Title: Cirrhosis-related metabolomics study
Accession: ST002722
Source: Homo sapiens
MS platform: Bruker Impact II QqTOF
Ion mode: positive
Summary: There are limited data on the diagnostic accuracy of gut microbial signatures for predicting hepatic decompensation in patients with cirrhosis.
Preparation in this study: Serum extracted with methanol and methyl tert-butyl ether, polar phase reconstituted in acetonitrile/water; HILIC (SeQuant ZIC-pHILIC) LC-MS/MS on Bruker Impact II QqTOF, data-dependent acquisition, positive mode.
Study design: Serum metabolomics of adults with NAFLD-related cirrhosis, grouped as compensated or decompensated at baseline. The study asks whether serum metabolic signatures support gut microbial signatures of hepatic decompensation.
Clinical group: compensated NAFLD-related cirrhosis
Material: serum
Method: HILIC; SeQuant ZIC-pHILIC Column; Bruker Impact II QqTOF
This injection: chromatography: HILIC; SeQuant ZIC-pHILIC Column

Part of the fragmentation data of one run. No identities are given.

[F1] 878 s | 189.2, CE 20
84.1:100 130.1:21 189.2:24

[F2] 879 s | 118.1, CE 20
118.1:100

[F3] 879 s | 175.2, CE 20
84.1:100 130.1:37

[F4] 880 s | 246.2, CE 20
246.2:100

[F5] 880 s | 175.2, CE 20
84.1:100 130.1:28 175.2:19

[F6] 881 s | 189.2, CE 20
84.1:100 130.1:36 189.2:37

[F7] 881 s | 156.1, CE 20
82.1:13 83.1:25 93.0:15 110.1:100 111.1:8 156.1:11

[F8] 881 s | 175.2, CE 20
84.1:100 130.1:36

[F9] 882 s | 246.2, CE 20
88.1:22 228.2:21 246.2:100

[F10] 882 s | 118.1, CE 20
72.1:26 118.1:100

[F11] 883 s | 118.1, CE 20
118.1:100

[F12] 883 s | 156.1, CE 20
82.1:9 83.1:26 93.0:8 99.0:10 110.1:100 156.1:9

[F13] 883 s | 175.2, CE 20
84.1:100 130.1:27 175.2:19

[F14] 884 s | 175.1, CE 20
84.1:100 130.1:28 175.2:16

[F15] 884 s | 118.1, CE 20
118.1:100

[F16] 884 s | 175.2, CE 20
84.1:100 130.1:27 130.1:17 175.1:23

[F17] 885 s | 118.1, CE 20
118.1:100

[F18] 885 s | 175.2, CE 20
84.1:100 130.1:42 175.1:34

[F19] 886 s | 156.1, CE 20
82.1:10 83.1:17 95.1:9 99.0:13 110.1:100 156.1:15

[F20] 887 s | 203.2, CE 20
70.1:100 101.0:50 116.1:63 203.2:70

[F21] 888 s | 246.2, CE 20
88.1:33 246.2:100

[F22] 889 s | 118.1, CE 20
118.1:100

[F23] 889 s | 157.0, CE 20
83.1:16 93.0:18 95.1:10 99.0:12 110.1:100

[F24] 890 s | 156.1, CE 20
82.1:13 83.1:25 93.0:11 95.1:19 99.0:15 110.1:100

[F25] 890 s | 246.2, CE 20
88.1:35 246.2:100

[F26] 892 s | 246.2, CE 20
88.1:23 246.2:100

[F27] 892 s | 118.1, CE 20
118.1:100

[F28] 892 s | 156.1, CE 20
83.1:23 93.0:11 99.0:9 110.1:100

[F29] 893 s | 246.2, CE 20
246.2:100

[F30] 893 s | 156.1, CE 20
83.1:25 99.0:11 110.1:100 156.1:9

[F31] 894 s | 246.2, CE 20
88.1:26 246.2:100

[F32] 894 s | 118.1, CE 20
118.1:100

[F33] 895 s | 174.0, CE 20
84.1:100 130.1:40

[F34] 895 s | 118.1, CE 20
118.1:100

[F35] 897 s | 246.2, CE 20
88.1:29 246.2:100

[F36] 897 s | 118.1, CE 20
118.1:100

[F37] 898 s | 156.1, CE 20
82.1:11 83.1:16 93.0:13 99.0:14 110.1:100 111.1:9

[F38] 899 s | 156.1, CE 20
82.1:14 83.1:18 93.0:16 95.1:12 99.0:13 110.1:100

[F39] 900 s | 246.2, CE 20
88.1:25 246.2:100

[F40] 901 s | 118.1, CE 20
118.1:100

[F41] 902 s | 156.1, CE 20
82.1:11 83.1:23 93.0:10 99.0:11 110.1:100 156.1:19

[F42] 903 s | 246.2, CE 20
88.1:22 246.2:100

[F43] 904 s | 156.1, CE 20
83.1:19 99.0:11 110.1:100

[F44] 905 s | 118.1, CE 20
118.1:100

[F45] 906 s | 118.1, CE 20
118.1:100

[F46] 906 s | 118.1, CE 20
118.1:100

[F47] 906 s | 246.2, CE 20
88.1:30 246.2:100

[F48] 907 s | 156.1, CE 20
82.1:13 83.1:21 93.0:12 99.0:13 110.1:100 156.1:14

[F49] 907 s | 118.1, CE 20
118.1:100

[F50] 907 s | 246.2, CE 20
81.1:21 246.2:100

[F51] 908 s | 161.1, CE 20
84.1:100

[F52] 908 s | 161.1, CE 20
84.1:100

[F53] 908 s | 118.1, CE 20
118.1:100

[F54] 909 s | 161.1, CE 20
84.1:100

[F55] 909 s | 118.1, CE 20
118.1:100

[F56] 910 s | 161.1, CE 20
84.1:100 130.1:46

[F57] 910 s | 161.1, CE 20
84.1:100 130.1:30

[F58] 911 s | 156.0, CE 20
83.1:17 93.0:17 99.0:14 110.1:100

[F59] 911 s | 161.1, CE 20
84.1:100 130.1:26

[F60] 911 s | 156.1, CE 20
83.1:23 93.0:15 99.0:21 110.1:100

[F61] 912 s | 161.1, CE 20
84.1:100 130.1:32

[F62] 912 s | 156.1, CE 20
82.1:13 83.1:26 93.0:15 99.0:25 110.1:100

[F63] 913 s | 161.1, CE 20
84.1:100 98.1:12 130.1:22 161.1:8

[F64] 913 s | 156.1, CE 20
83.1:17 93.0:21 99.0:15 110.1:100 111.1:14

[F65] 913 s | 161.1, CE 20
84.1:100 98.1:6 130.1:24

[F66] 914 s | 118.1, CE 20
118.1:100

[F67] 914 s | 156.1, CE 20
83.1:33 93.0:15 99.0:20 110.1:100

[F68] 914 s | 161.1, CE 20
84.1:100 98.1:10 130.1:29 161.1:6

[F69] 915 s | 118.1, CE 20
118.1:100

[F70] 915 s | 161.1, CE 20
84.1:100 98.1:16 130.1:31 161.1:7

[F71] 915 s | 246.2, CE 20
81.1:27 228.2:26 246.2:100

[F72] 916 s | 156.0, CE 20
83.1:23 93.0:21 99.0:16 110.1:100

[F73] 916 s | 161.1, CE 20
67.1:5 84.1:100 85.1:6 98.1:10 130.1:20 161.1:7

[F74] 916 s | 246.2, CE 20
81.1:24 88.1:23 246.2:100

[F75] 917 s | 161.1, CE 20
67.1:6 84.1:100 85.1:5 98.1:8 130.1:24 161.1:6

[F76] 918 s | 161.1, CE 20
67.1:6 84.1:100 85.1:7 98.1:12 116.1:4 130.1:28 161.1:7

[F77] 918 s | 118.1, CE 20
118.1:100

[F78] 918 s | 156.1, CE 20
83.1:29 99.0:17 110.1:100

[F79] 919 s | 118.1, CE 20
118.1:100

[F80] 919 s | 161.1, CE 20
67.1:4 84.1:100 85.1:4 85.1:5 98.1:11 130.1:25 161.1:9

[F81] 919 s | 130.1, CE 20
84.1:100

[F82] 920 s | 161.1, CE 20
84.1:100 85.1:4 98.1:10 130.1:23 144.1:4 161.1:7

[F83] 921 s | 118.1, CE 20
118.1:100

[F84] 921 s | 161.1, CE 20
67.1:4 84.1:100 85.1:6 98.1:10 116.1:3 130.1:24 161.1:7

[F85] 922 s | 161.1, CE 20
67.1:5 84.1:100 85.1:4 98.1:10 116.1:4 130.1:26 161.1:6

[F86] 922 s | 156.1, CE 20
93.0:20 99.0:15 110.1:100

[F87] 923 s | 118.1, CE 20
118.1:100

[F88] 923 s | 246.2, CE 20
106.1:33 228.2:24 246.2:100

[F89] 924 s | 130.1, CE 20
84.1:100

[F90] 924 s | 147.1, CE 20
84.1:100

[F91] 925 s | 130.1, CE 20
84.1:100

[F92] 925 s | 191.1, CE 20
84.1:100

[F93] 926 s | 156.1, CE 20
83.1:21 99.0:27 110.1:100

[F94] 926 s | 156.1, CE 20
83.1:23 93.0:18 99.0:21 110.1:100

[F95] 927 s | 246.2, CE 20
246.2:100

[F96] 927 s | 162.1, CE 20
84.1:100 98.1:11 130.1:25

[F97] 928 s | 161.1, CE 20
84.1:100 98.1:7 130.1:24 161.1:9

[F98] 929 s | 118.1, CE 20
118.1:100

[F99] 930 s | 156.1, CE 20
83.1:18 93.0:14 99.0:25 110.1:100

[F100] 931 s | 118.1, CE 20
118.1:100
